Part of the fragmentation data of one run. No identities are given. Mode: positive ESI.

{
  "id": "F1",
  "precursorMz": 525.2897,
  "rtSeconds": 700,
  "ms2": {"252.8743": 0.07, "263.7720": 0.07, "282.3309": 0.09, "321.8622": 0.11, "506.5719": 0.07, "521.5848": 0.09, "522.5660": 0.64, "522.5955": 0.55, "522.7217": 0.07, "523.2898": 0.10, "523.3647": 0.13, "523.5661": 0.68, "523.5963": 0.59, "525.2894": 1.00}
}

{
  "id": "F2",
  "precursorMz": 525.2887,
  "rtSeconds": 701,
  "ms2": {"184.8876": 0.08, "261.1407": 0.08, "270.2829": 0.11, "315.1633": 0.07, "320.8611": 0.11, "325.0576": 0.08, "330.8506": 0.07, "478.4911": 0.07, "522.5624": 0.62, "522.5909": 0.29, "523.2937": 0.08, "523.4266": 0.09, "523.5624": 0.24, "525.2880": 1.00}
}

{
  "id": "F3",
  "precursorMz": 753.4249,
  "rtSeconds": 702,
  "ms2": {"94.0649": 0.39, "186.1201": 0.09, "188.1239": 0.09, "226.9531": 0.17, "301.2060": 0.12, "419.2469": 0.19, "419.7494": 0.13, "683.4465": 0.08, "685.4354": 1.00, "686.4344": 0.71, "687.4429": 0.09, "711.3787": 0.11, "739.4796": 0.10, "753.4229": 0.21}
}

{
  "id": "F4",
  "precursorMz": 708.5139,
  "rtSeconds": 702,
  "ms2": {"439.3108": 0.13, "440.3144": 0.05, "495.3891": 0.66, "496.3919": 0.20, "551.4650": 0.30, "552.4692": 0.10, "607.5405": 0.11, "608.5439": 0.07, "663.6182": 1.00, "664.6208": 0.53, "665.6236": 0.10}
}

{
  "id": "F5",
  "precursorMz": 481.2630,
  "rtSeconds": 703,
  "ms2": {"147.1177": 0.44, "155.1853": 0.52, "242.9946": 0.52, "244.0040": 0.48, "261.2856": 0.49, "273.1844": 0.45, "291.1880": 0.53, "344.2146": 0.47, "377.1704": 0.48, "383.3731": 0.54, "438.3218": 0.47, "441.4073": 1.00, "442.4113": 0.89, "479.3880": 0.49}
}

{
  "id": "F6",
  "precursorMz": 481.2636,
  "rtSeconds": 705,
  "ms2": {"113.1210": 0.51, "159.0383": 0.91, "160.0466": 0.41, "179.0899": 0.46, "231.2878": 0.36, "239.0262": 0.42, "329.3593": 0.39, "341.0329": 0.49, "345.3292": 0.40, "349.1538": 0.48, "369.8359": 0.38, "441.5101": 1.00, "479.4877": 0.56}
}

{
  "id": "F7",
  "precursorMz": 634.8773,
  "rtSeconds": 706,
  "ms2": {"159.0025": 0.35, "227.0057": 0.88, "228.0083": 0.28, "228.9982": 0.13, "295.0106": 0.19, "363.0144": 0.53, "413.3547": 0.13, "427.3232": 0.12, "431.0183": 1.00, "434.2058": 0.12, "499.0230": 0.16, "569.4501": 0.28, "631.5310": 0.12, "632.1114": 0.13}
}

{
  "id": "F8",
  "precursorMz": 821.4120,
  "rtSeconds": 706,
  "ms2": {"227.0070": 0.27, "244.0017": 0.14, "341.2963": 0.14, "388.0212": 0.14, "507.4715": 0.15, "685.5944": 1.00, "686.5971": 0.63, "723.6486": 0.16, "798.3137": 0.14, "805.7518": 0.15, "817.7094": 0.28, "819.6660": 0.26, "819.7427": 0.47, "819.8199": 0.18}
}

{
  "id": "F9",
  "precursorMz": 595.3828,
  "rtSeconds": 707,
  "ms2": {"226.9503": 0.25, "252.8761": 0.10, "254.2928": 0.09, "303.1388": 0.09, "442.3127": 0.09, "504.5913": 0.09, "525.2840": 0.16, "526.2833": 0.13, "573.0031": 0.09, "592.3682": 0.09, "593.3109": 0.11, "593.4441": 0.08, "593.4909": 0.09, "595.3819": 1.00}
}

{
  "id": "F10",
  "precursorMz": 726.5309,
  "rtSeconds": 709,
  "ms2": {"685.4345": 1.00, "686.4362": 0.38, "687.4388": 0.11, "726.5303": 0.05}
}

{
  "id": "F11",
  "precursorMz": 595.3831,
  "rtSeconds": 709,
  "ms2": {"129.9864": 0.07, "184.8900": 0.09, "226.9515": 0.23, "252.8743": 0.12, "282.3112": 0.11, "282.3367": 0.08, "340.2815": 0.08, "362.9292": 0.16, "391.1296": 0.08, "458.9462": 0.08, "525.2851": 0.19, "538.6266": 0.16, "593.3733": 0.14, "595.3815": 1.00}
}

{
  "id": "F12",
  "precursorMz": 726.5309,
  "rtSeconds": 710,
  "ms2": {"119.0845": 0.04, "685.4333": 1.00, "686.4390": 0.46, "687.4378": 0.09, "726.5283": 0.04}
}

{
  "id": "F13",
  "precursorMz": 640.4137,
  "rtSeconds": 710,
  "ms2": {"129.9934": 0.11, "130.1591": 0.11, "155.0750": 0.20, "177.1272": 0.13, "201.9580": 0.15, "230.9294": 0.11, "283.3244": 0.11, "378.9303": 0.13, "475.2007": 0.11, "493.5398": 0.12, "569.3182": 0.15, "576.9180": 0.13, "637.3908": 0.11, "640.4119": 1.00}
}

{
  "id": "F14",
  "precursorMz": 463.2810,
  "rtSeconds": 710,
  "ms2": {"158.9706": 0.15, "172.0728": 0.21, "174.0705": 0.17, "190.9002": 0.14, "226.9499": 1.00, "256.9474": 0.12, "275.1629": 0.14, "293.1875": 0.12, "325.0584": 0.15, "373.2066": 0.15, "394.2181": 0.16, "460.8076": 0.17, "461.1584": 0.18, "461.3665": 0.13}
}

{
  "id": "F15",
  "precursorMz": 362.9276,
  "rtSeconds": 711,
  "ms2": {"151.8944": 0.05, "158.9771": 0.85, "159.9814": 0.06, "226.9678": 1.00, "229.0345": 0.06, "293.2339": 0.09, "297.1095": 0.05, "316.9296": 0.07, "360.1646": 0.05, "360.2514": 0.06, "361.1329": 0.05, "361.1721": 0.37, "361.2597": 0.11, "361.3192": 0.06}
}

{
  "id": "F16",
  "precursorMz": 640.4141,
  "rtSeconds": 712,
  "ms2": {"158.9809": 0.44, "253.0083": 0.32, "284.2931": 0.42, "301.1992": 0.47, "497.3197": 0.38, "553.3134": 0.36, "569.3576": 1.00, "597.4476": 0.30, "599.4487": 0.34, "620.7446": 0.33, "636.9655": 0.32, "638.6142": 0.37, "638.6946": 0.59, "638.7333": 0.33}
}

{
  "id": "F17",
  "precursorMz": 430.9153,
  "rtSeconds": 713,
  "ms2": {"129.9951": 0.05, "158.9779": 0.13, "226.9695": 1.00, "228.9701": 0.05, "294.9590": 0.09, "320.8866": 0.04, "362.9529": 0.14, "428.2657": 0.05, "429.2660": 0.06, "429.3503": 0.17}
}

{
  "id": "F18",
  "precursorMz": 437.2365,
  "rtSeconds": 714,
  "ms2": {"122.0955": 0.06, "129.9887": 0.04, "187.0550": 0.05, "195.1294": 0.06, "243.9433": 0.05, "256.2680": 0.04, "287.3078": 0.04, "298.9231": 0.05, "301.1709": 0.04, "374.2566": 0.08, "406.7234": 0.06, "435.1927": 0.06, "435.2841": 0.09, "437.2345": 1.00}
}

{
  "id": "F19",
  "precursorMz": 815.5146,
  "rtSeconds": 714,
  "ms2": {"117.0898": 0.07, "122.0955": 0.07, "123.0695": 0.07, "158.9605": 0.09, "174.9406": 0.07, "226.9532": 0.17, "300.1977": 0.07, "362.9224": 0.13, "424.0101": 0.07, "492.6775": 0.07, "549.3533": 0.07, "607.3895": 0.12, "665.4404": 0.09, "815.5141": 1.00}
}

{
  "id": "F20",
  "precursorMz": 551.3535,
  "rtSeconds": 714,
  "ms2": {"122.1263": 0.09, "210.9683": 0.09, "226.9530": 0.12, "256.2625": 0.16, "259.1115": 0.09, "284.3166": 0.09, "481.2644": 0.24, "482.2600": 0.16, "484.9989": 0.09, "508.5429": 0.95, "509.5495": 0.57, "510.5579": 0.09, "512.0950": 0.09, "551.3518": 1.00}
}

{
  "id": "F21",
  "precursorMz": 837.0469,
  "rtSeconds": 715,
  "ms2": {"158.9667": 0.21, "226.9524": 1.00, "227.9561": 0.12, "362.9240": 0.64, "430.9084": 0.61, "431.9107": 0.23, "566.8910": 0.22, "631.9151": 0.12, "702.8561": 0.36, "770.8491": 0.36, "771.4859": 0.14, "819.7927": 0.17, "820.3156": 0.14, "835.3522": 0.12}
}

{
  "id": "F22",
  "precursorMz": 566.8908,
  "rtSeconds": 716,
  "ms2": {"158.9660": 0.58, "197.0535": 0.09, "226.9523": 1.00, "236.2567": 0.10, "265.9662": 0.16, "294.9388": 0.32, "362.9279": 0.60, "363.0055": 0.09, "430.9132": 0.30, "431.9143": 0.19, "521.5679": 0.10, "522.5720": 0.15, "530.5271": 0.13, "563.5895": 0.14}
}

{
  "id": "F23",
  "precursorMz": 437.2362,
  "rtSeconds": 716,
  "ms2": {"128.9500": 0.04, "158.9662": 0.05, "226.9555": 0.05, "261.1288": 0.05, "327.2092": 0.04, "328.1351": 0.05, "369.1630": 0.04, "393.2958": 0.04, "398.1418": 0.04, "434.2454": 0.05, "434.2870": 0.08, "435.2282": 0.06, "435.3368": 0.05, "437.2368": 1.00}
}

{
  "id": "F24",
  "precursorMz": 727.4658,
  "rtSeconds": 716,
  "ms2": {"226.9560": 0.09, "252.8771": 0.09, "253.1630": 0.07, "287.1745": 0.06, "295.6956": 0.07, "304.9874": 0.07, "337.8902": 0.06, "406.2081": 0.06, "685.4388": 0.57, "686.4424": 0.18, "686.9819": 0.07, "687.4507": 0.06, "688.4455": 0.07, "727.4609": 1.00}
}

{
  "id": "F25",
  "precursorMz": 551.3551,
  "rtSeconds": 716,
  "ms2": {"121.0669": 0.05, "158.9662": 0.05, "245.0900": 0.05, "257.2789": 0.07, "265.9590": 0.08, "271.1415": 0.05, "464.5191": 0.08, "481.2620": 0.11, "486.2648": 0.05, "508.5459": 1.00, "509.5502": 0.45, "548.3643": 0.07, "549.3665": 0.06, "551.3559": 0.59}
}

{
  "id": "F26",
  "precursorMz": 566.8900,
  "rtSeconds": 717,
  "ms2": {"158.9659": 0.48, "226.9519": 1.00, "254.2812": 0.10, "265.9590": 0.13, "294.9392": 0.17, "362.9270": 0.53, "368.1580": 0.08, "430.9131": 0.45, "507.3350": 0.11, "521.5825": 0.09, "548.5807": 0.08, "564.6420": 0.11, "565.3290": 0.15, "565.3687": 0.21}
}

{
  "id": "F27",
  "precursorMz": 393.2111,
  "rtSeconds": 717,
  "ms2": {"158.9628": 0.06, "181.0218": 0.04, "181.1825": 0.04, "189.0484": 0.05, "189.0922": 0.04, "201.0774": 0.04, "226.9505": 0.04, "247.1257": 0.04, "294.1371": 0.04, "319.1306": 0.04, "327.0257": 0.04, "353.2470": 0.03, "391.1865": 0.03, "393.2125": 1.00}
}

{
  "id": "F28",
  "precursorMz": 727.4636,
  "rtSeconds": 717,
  "ms2": {"164.9306": 0.07, "226.9532": 0.08, "287.1273": 0.07, "335.2285": 0.07, "352.8993": 0.07, "373.8123": 0.08, "420.8873": 0.08, "522.3318": 0.06, "619.1856": 0.07, "685.4374": 0.69, "686.4445": 0.23, "687.4470": 0.08, "725.4431": 0.09, "727.4623": 1.00}
}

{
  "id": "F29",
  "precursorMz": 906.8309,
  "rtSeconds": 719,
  "ms2": {"226.9525": 1.00, "362.9297": 0.17, "396.4202": 0.16, "430.9158": 0.21, "494.5798": 0.18, "498.9015": 0.14, "566.8970": 0.15, "575.2509": 0.13, "631.2578": 0.18, "634.8721": 0.31, "702.8641": 0.27, "770.8435": 0.16, "903.5653": 0.30, "904.5591": 0.17}
}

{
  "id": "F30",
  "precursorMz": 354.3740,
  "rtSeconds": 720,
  "ms2": {"102.0898": 0.04, "110.1489": 0.05, "112.1096": 0.05, "147.0637": 0.04, "158.9605": 0.11, "217.9331": 0.04, "251.1350": 0.05, "273.1880": 0.04, "279.2011": 0.04, "284.3023": 0.06, "336.3611": 0.04, "341.7432": 0.04, "352.2048": 0.08, "354.3716": 1.00}
}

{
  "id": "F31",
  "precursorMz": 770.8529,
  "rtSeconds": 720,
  "ms2": {"108.0802": 0.25, "158.9615": 0.33, "175.1376": 0.18, "226.9502": 1.00, "265.9642": 0.18, "362.9246": 0.43, "430.9136": 0.27, "498.8949": 0.51, "566.8859": 0.21, "634.8737": 0.64, "702.8547": 0.61, "727.4862": 0.16, "767.9308": 0.17, "770.8465": 0.19}
}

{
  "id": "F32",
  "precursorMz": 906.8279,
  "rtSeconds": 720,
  "ms2": {"226.9501": 1.00, "362.9261": 0.19, "430.9141": 0.28, "498.8948": 0.12, "499.9088": 0.12, "566.8867": 0.14, "568.9031": 0.14, "613.2516": 0.11, "631.2555": 0.31, "634.8797": 0.22, "702.8599": 0.25, "770.8541": 0.13, "903.5554": 0.27, "904.5735": 0.39}
}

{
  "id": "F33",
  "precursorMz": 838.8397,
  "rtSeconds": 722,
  "ms2": {"159.0013": 0.22, "226.9982": 1.00, "266.0155": 0.16, "363.0064": 0.17, "430.9998": 0.64, "432.0047": 0.16, "499.0075": 0.14, "567.0021": 0.34, "635.0139": 0.13, "703.0131": 0.25, "704.0131": 0.14, "723.6393": 0.11, "774.6745": 0.12, "819.7177": 0.13}
}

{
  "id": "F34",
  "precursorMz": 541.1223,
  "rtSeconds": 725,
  "ms2": {"122.1084": 0.09, "224.0725": 0.10, "256.2674": 0.14, "284.0567": 0.10, "443.9590": 0.11, "505.3067": 0.09, "508.5462": 0.12, "520.5688": 0.12, "537.5715": 0.10, "538.5823": 0.13, "538.7939": 0.14, "539.2775": 0.15, "539.5805": 0.14, "541.1176": 1.00}
}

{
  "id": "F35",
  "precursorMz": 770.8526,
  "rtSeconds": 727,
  "ms2": {"108.0778": 0.10, "158.9625": 0.31, "226.9524": 1.00, "362.9240": 0.26, "430.9206": 0.11, "469.9352": 0.09, "489.3237": 0.10, "498.9041": 0.39, "564.9114": 0.11, "566.8937": 0.28, "634.8750": 0.12, "730.4977": 0.11, "768.5194": 0.18, "768.7146": 0.17}
}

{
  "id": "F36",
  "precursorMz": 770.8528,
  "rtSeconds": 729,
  "ms2": {"158.9666": 0.23, "226.9532": 1.00, "227.9548": 0.23, "294.9376": 0.28, "362.9258": 0.49, "430.9150": 0.38, "469.9344": 0.28, "498.8984": 0.24, "566.8903": 0.23, "634.8778": 0.55, "702.8660": 0.18, "759.5162": 0.15, "768.6430": 0.19, "770.8505": 0.17}
}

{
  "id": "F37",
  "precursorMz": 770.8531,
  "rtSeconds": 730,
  "ms2": {"108.0813": 0.17, "158.9620": 0.27, "226.9520": 1.00, "265.9622": 0.13, "294.9439": 0.16, "362.9266": 0.39, "430.9160": 0.21, "498.9056": 0.29, "566.8909": 0.20, "634.8753": 0.35, "702.8727": 0.16, "759.5220": 0.15, "768.7435": 0.19, "769.2593": 0.16}
}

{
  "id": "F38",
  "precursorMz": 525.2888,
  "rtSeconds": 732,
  "ms2": {"225.0969": 0.07, "226.9520": 0.08, "254.2942": 0.06, "316.1292": 0.06, "320.8629": 0.14, "456.3099": 0.06, "464.5245": 0.15, "522.3807": 0.06, "522.5931": 0.44, "523.2659": 0.16, "523.3103": 0.07, "523.5712": 0.19, "523.6044": 0.40, "525.2891": 1.00}
}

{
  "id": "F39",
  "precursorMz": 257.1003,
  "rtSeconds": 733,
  "ms2": {"113.9649": 0.04, "120.9834": 0.04, "173.1060": 0.03, "189.0862": 0.04, "189.1601": 0.04, "190.0810": 0.04, "190.9023": 0.04, "213.1019": 0.03, "214.1259": 0.03, "239.1466": 0.07, "240.0986": 0.06, "242.2529": 0.04, "255.1155": 0.03, "257.1001": 1.00}
}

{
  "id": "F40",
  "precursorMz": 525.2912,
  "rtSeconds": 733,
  "ms2": {"256.9586": 0.11, "388.1884": 0.10, "427.2018": 0.09, "455.3249": 0.10, "464.5211": 0.12, "480.5270": 0.12, "488.2714": 0.09, "522.2963": 0.12, "522.5622": 0.33, "522.5988": 0.75, "523.4000": 0.10, "523.5988": 0.58, "523.6471": 0.13, "525.2869": 1.00}
}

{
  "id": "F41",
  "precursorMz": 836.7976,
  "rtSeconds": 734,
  "ms2": {"160.9720": 0.14, "173.0729": 0.16, "226.9510": 1.00, "294.9389": 0.16, "362.9277": 0.58, "430.9174": 0.44, "498.9113": 0.17, "519.5958": 0.14, "566.8944": 0.30, "610.1199": 0.16, "702.8660": 0.61, "771.4742": 0.18, "771.8547": 0.14, "819.8017": 0.21}
}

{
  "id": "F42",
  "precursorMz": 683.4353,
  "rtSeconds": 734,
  "ms2": {"148.1189": 0.07, "226.9511": 0.09, "265.9649": 0.07, "334.1172": 0.08, "362.9251": 0.08, "415.1569": 0.08, "417.7766": 0.07, "458.3808": 0.09, "495.2697": 0.07, "614.3418": 0.08, "663.4474": 0.07, "664.4604": 0.07, "680.5997": 0.07, "683.4337": 1.00}
}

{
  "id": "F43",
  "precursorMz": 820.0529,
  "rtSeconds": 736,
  "ms2": {"226.9503": 0.64, "252.1501": 0.17, "362.9332": 0.26, "504.3572": 0.16, "739.2860": 0.16, "783.0276": 0.27, "783.2828": 0.28, "815.5291": 0.19, "816.5195": 0.89, "817.5195": 0.38, "817.9387": 0.26, "818.3601": 0.17, "818.5409": 0.21, "820.0476": 1.00}
}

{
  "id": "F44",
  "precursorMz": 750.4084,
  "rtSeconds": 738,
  "ms2": {"226.9513": 0.06, "362.9293": 0.06, "693.3522": 0.07, "709.3827": 1.00, "710.3851": 0.42, "711.3802": 0.45, "712.3830": 0.13, "713.3770": 0.11, "746.7476": 0.08, "746.8508": 0.11, "746.9951": 0.05, "747.7594": 0.08, "747.8454": 0.16, "748.8552": 0.06}
}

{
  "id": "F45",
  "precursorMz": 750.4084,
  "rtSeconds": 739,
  "ms2": {"226.9479": 0.05, "362.9229": 0.05, "678.3120": 0.05, "693.3437": 0.09, "694.3407": 0.11, "709.3792": 1.00, "710.3862": 0.43, "711.3828": 0.55, "712.3856": 0.25, "713.3772": 0.05, "746.5079": 0.06, "746.8512": 0.05, "747.6122": 0.05, "747.8514": 0.11}
}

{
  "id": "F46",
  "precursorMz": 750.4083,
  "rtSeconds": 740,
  "ms2": {"693.3463": 0.06, "709.3810": 1.00, "710.3823": 0.57, "711.3809": 0.46, "712.3800": 0.28, "713.3806": 0.06, "746.8417": 0.07, "747.8507": 0.07}
}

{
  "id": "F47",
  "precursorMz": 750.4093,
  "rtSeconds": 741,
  "ms2": {"709.3832": 1.00, "710.3864": 0.47, "711.3823": 0.40, "712.3837": 0.17, "713.3846": 0.04}
}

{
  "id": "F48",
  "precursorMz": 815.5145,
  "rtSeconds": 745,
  "ms2": {"226.9492": 0.14, "326.2109": 0.08, "362.9193": 0.10, "430.9037": 0.10, "488.8373": 0.08, "526.3256": 0.08, "534.2621": 0.10, "535.2695": 0.34, "536.2723": 0.09, "711.3835": 0.13, "806.1381": 0.08, "812.5351": 0.09, "813.5689": 0.20, "815.5093": 1.00}
}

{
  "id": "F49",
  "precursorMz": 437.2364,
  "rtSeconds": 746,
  "ms2": {"129.9889": 0.05, "165.0142": 0.04, "200.9778": 0.05, "223.1031": 0.05, "252.8801": 0.04, "282.3070": 0.05, "320.8706": 0.05, "367.2061": 0.05, "406.2264": 0.04, "423.3634": 0.04, "434.2921": 0.04, "435.2162": 0.04, "435.3618": 0.08, "437.2369": 1.00}
}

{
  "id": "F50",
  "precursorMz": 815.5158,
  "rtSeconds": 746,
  "ms2": {"250.1719": 0.13, "362.9196": 0.24, "374.8811": 0.14, "414.2847": 0.14, "454.3239": 0.13, "494.5486": 0.14, "534.2583": 0.28, "535.2668": 0.25, "536.2756": 0.14, "537.2773": 0.20, "791.7324": 0.15, "798.1181": 0.14, "813.5663": 0.41, "815.5123": 1.00}
}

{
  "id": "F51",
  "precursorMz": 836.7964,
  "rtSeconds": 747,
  "ms2": {"158.9640": 0.13, "173.0789": 0.23, "199.1311": 0.11, "226.9504": 1.00, "294.9366": 0.15, "362.9261": 0.56, "363.9346": 0.14, "430.9171": 0.34, "498.9016": 0.11, "566.8887": 0.14, "584.8954": 0.10, "702.8643": 0.41, "771.4832": 0.17, "834.4776": 0.10}
}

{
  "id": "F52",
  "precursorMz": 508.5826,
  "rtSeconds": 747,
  "ms2": {"171.0562": 0.02, "207.2015": 0.02, "226.9510": 0.04, "256.2641": 0.06, "256.3033": 0.02, "270.3161": 0.03, "271.2681": 0.02, "437.2328": 0.02, "441.2921": 0.06, "460.2225": 0.02, "505.2951": 0.02, "506.5291": 0.03, "506.5701": 0.03, "508.5799": 1.00}
}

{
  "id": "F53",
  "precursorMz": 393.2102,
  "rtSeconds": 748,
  "ms2": {"150.1261": 0.05, "158.9650": 0.12, "172.1277": 0.04, "179.0635": 0.05, "226.9480": 0.10, "241.8963": 0.04, "260.8704": 0.05, "266.2858": 0.05, "322.9698": 0.04, "345.1232": 0.06, "362.6968": 0.05, "365.2028": 0.04, "390.1114": 0.04, "393.2097": 1.00}
}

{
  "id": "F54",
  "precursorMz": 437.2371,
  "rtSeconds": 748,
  "ms2": {"184.8866": 0.14, "232.9725": 0.06, "233.1152": 0.07, "240.8543": 0.08, "243.9467": 0.07, "263.1609": 0.09, "282.3036": 0.06, "301.1885": 0.08, "382.9197": 0.07, "423.3102": 0.08, "434.2476": 0.07, "435.2043": 0.07, "435.3141": 0.07, "437.2359": 1.00}
}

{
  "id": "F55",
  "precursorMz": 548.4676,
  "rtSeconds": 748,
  "ms2": {"155.0701": 0.23, "232.1227": 0.21, "282.3113": 0.48, "312.3287": 0.17, "319.1328": 0.17, "479.2137": 0.17, "481.2545": 1.00, "482.2552": 0.21, "483.2798": 0.21, "513.2989": 0.18, "529.3761": 0.18, "537.9092": 0.17, "540.8582": 0.26, "546.3980": 0.21}
}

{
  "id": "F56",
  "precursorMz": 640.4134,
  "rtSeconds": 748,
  "ms2": {"108.0891": 0.15, "126.0683": 0.18, "165.0193": 0.14, "226.9502": 0.24, "301.1693": 0.14, "310.3306": 0.15, "311.2990": 0.16, "327.3338": 0.17, "387.2941": 0.14, "569.3118": 0.18, "570.3138": 0.18, "603.3876": 0.14, "638.6877": 0.28, "640.4071": 1.00}
}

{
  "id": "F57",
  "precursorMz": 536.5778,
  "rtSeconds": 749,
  "ms2": {"122.0963": 0.03, "158.9622": 0.04, "209.0461": 0.03, "226.9496": 0.06, "265.9635": 0.16, "284.2942": 0.14, "287.1521": 0.03, "503.0981": 0.03, "504.3142": 0.03, "533.3629": 0.04, "534.3318": 0.03, "534.5483": 0.03, "534.5845": 0.04, "536.5751": 1.00}
}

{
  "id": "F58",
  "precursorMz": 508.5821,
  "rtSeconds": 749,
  "ms2": {"226.9479": 0.06, "232.1249": 0.04, "256.2634": 0.04, "270.3135": 0.05, "284.3317": 0.04, "371.1648": 0.07, "437.2361": 0.06, "438.2410": 0.06, "441.2898": 0.05, "505.2712": 0.06, "506.5245": 0.05, "506.5651": 0.05, "506.7664": 0.04, "508.5784": 1.00}
}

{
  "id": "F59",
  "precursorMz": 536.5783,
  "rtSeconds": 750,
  "ms2": {"107.9670": 0.04, "165.0371": 0.05, "173.0767": 0.04, "226.9521": 0.12, "265.9599": 0.07, "270.3214": 0.05, "284.2899": 0.24, "285.2993": 0.07, "471.7865": 0.04, "481.2633": 0.08, "494.5307": 0.04, "519.5445": 0.04, "533.5832": 0.04, "536.5760": 1.00}
}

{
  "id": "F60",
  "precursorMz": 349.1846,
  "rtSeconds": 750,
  "ms2": {"132.9944": 0.04, "212.0162": 0.04, "219.1726": 0.04, "248.8545": 0.07, "291.2278": 0.05, "307.2667": 0.06, "347.1328": 0.04, "347.1647": 0.11, "347.2514": 0.04, "349.1838": 1.00}
}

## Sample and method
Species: Cyanobacteria
Mass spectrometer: maXis
Preparation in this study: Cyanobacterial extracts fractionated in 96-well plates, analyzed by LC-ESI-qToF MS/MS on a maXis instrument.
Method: LC-ESI-qToF MS/MS, maXis
Data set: Cyanobacteria
